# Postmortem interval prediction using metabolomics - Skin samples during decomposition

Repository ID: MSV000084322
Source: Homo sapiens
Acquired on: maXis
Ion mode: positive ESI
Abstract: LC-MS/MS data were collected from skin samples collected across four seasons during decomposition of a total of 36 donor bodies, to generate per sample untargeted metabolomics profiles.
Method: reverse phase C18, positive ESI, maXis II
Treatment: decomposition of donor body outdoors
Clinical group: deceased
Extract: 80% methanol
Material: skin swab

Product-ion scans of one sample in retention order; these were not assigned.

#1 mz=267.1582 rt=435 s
very strong: 118.100, 127.114, 147.080, 165.075, 199.146, 249.225, 251.199, 265.258.

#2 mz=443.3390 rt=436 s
very strong: 443.335. medium: 95.092, 105.074, 113.062, 115.075, 161.090, 179.068, 185.132, 207.219, 231.148, 233.027, 233.060, 233.086, 245.199, 271.176, 315.094, 379.326, 381.315, 423.351, 425.353, 427.352, 441.349.

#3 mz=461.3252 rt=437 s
very strong: 461.321. medium: 137.132, 167.068, 204.185, 207.119, 225.098, 243.159, 293.125, 309.692, 351.311, 403.086, 422.330, 444.346, 445.336, 458.325, 459.282, 459.316. weak: 199.098, 289.041, 359.347, 422.369, 459.233.

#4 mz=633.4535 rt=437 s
very strong: 633.447. strong: 631.414. medium: 175.142, 179.128, 261.106, 297.012, 337.098, 365.138, 366.139, 445.328, 487.310, 557.403, 630.392. weak: 323.140, 333.113, 334.163, 399.367, 420.185, 461.366, 542.384, 613.511, 614.434.

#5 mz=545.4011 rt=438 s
very strong: 545.400. medium: 337.102. weak: 95.045, 133.092, 145.098, 175.136, 176.128, 193.107, 200.156, 233.079, 275.043, 275.122, 279.226, 289.213, 317.178, 337.007, 337.034, 338.113, 524.399, 525.355, 542.437, 543.306.

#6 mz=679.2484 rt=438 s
very strong: 365.135. strong: 337.104. medium: 338.112, 366.139. weak: 243.089, 243.107, 337.040, 339.098, 367.144, 677.239, 677.459.

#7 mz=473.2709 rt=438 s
very strong: 315.150, 471.332. strong: 169.086, 185.004, 231.010, 261.110, 262.119, 287.083, 317.164, 343.140, 371.204, 373.221, 411.321, 473.266. medium: 113.020, 157.017, 191.172, 195.007, 212.998, 281.248, 409.319, 437.338.

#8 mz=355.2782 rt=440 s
very strong: 265.258, 331.307. strong: 95.016, 116.108, 123.122, 165.135, 222.056, 232.130, 249.178, 263.222, 299.241, 300.254, 310.311, 313.256, 331.234, 337.226, 338.339, 349.321, 353.190, 353.222. medium: 151.107, 245.228.

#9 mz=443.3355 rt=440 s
very strong: 443.338. strong: 123.116, 181.134, 233.071, 315.085, 405.307, 441.274, 441.340. medium: 191.112, 226.157, 253.184, 259.028, 267.164, 285.190, 302.193, 324.219, 389.161, 391.344, 398.337, 407.346, 408.356, 427.335.

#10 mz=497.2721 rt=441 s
very strong: 495.260, 497.275. strong: 261.108, 365.199. medium: 109.097, 123.120, 153.091, 154.100, 155.079, 161.128, 175.108, 202.139, 208.046, 277.196, 322.140, 366.183, 385.150, 386.149, 393.185, 475.307, 495.336, 495.374.

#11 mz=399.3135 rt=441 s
very strong: 399.314. strong: 397.247, 397.341. medium: 141.132, 148.060, 176.127, 177.162, 185.105, 193.195, 206.070, 218.158, 257.213, 260.109, 295.238, 307.284, 338.214, 379.298, 380.308, 381.321, 383.328, 383.682, 397.297.

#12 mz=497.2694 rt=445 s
very strong: 277.215, 295.226. strong: 113.096, 121.098, 441.149, 441.197, 495.258, 495.353. medium: 95.088, 99.083, 139.119, 175.148, 184.081, 203.170, 212.105, 260.214, 262.124, 339.288, 442.220, 463.383, 495.160, 495.303.

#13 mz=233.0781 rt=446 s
very strong: 233.079. medium: 233.013, 233.044.

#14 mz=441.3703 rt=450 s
very strong: 109.102, 191.185, 203.181, 205.192, 423.356, 425.337. strong: 95.086, 119.071, 147.117, 177.126, 182.064, 195.110, 202.235, 217.198, 219.182, 233.074, 293.222, 313.254, 327.267, 422.313, 424.322, 424.356.

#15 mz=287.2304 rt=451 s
very strong: 107.075, 108.091, 111.120, 150.138, 177.127, 201.163, 245.083, 260.250, 263.161. strong: 122.060.

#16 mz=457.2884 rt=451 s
very strong: 197.008, 271.070, 455.348. strong: 95.084, 119.089, 153.072, 173.141, 176.121, 177.117, 181.122, 191.184, 198.014, 199.020, 231.151, 260.247, 271.169, 284.253, 314.290, 317.247, 327.140, 421.331, 439.321.

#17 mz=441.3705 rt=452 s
very strong: 423.368. strong: 95.086, 149.130, 161.141, 174.097, 177.124, 178.157, 189.969, 190.169, 205.193, 218.214, 219.148, 231.140, 233.080, 235.169, 259.049, 277.215, 293.186, 335.262, 423.316, 424.363, 425.317.

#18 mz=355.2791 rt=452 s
very strong: 355.277. strong: 331.305. medium: 153.128, 235.143, 245.112, 255.236, 279.224, 310.269, 314.317, 321.315, 353.256, 353.289. weak: 222.759, 314.289, 319.309, 332.292, 353.223.

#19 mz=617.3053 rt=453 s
very strong: 617.303. medium: 259.032, 269.140, 315.094. weak: 179.065, 270.141, 275.028, 287.106, 316.101, 317.168, 331.084, 333.111, 337.088, 351.135, 389.168, 487.170, 543.210, 561.236, 562.233, 615.386, 615.422, 615.451.

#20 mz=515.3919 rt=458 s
very strong: 515.391. medium: 435.311, 453.337, 495.351, 497.331. weak: 173.139, 187.142, 201.165, 227.121, 227.142, 231.132, 237.046, 238.154, 239.233, 257.221, 327.261, 328.258, 371.253, 385.110, 393.325, 481.151, 513.317.

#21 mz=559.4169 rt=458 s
very strong: 559.419. medium: 100.980, 160.085, 165.095, 213.096, 245.134, 261.116, 261.141, 325.198, 347.253. weak: 199.106, 226.139, 260.162, 301.208, 313.196, 325.136, 325.164, 480.336, 521.278, 539.422, 540.392, 557.393.

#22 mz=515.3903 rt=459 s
very strong: 515.391. medium: 371.240, 453.300, 453.335, 513.305, 513.374. weak: 135.115, 177.139, 189.159, 191.187, 205.162, 227.125, 237.159, 257.242, 307.162, 313.269, 435.294, 475.308, 477.334, 481.387, 487.292, 513.551.

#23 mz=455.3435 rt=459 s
very strong: 455.338. strong: 109.107, 233.162, 249.112, 314.230, 436.332, 437.322, 438.340, 453.333. medium: 95.042, 123.120, 161.129, 189.131, 207.100, 217.077, 237.137, 417.292, 418.296, 435.290, 435.317, 435.355, 439.282.

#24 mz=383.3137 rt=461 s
very strong: 383.313. medium: 121.108, 125.140. weak: 100.031, 174.965, 179.137, 191.139, 198.086, 207.172, 217.187, 235.216, 239.249, 253.262, 257.242, 259.988, 281.293, 297.195, 326.146, 326.198, 366.361, 367.262, 381.358.

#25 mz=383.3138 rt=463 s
very strong: 383.314. medium: 184.128, 203.185, 226.188, 251.239, 280.245, 338.345, 381.308. weak: 148.062, 151.858, 173.114, 185.015, 193.000, 227.074, 257.235, 285.184, 338.318, 342.182, 358.187, 363.156, 381.130, 381.270.

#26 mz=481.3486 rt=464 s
very strong: 481.350. weak: 125.097, 145.051, 180.986, 189.110, 199.098, 207.102, 226.121, 237.190, 245.227, 275.145, 305.249, 309.260, 391.233, 425.290, 427.343, 441.339, 457.231, 460.446, 463.359, 465.380, 478.322.

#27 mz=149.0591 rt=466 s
very strong: 149.061. medium: 105.024.

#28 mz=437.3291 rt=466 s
very strong: 437.325. strong: 311.276. medium: 109.101, 159.117, 181.086, 183.210, 187.156, 199.136, 202.160, 215.172, 227.172, 233.164, 253.226, 279.242, 312.267, 324.278, 389.317, 399.319, 421.346, 435.247, 435.280, 435.365.

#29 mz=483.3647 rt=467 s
very strong: 483.364. medium: 125.093, 171.101, 189.110, 209.111, 227.120, 445.369, 481.247, 481.347. weak: 97.053, 109.098, 127.150, 140.078, 191.104, 201.093, 214.139, 227.164, 239.230, 247.144, 309.174, 313.205, 465.264.

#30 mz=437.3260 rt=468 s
very strong: 437.326. strong: 165.081, 312.266, 419.299. medium: 121.099, 157.098, 177.124, 178.137, 189.163, 191.097, 191.184, 259.240, 279.206, 311.276, 323.175, 361.321, 373.349, 404.370, 417.320, 435.187, 435.308, 435.346.
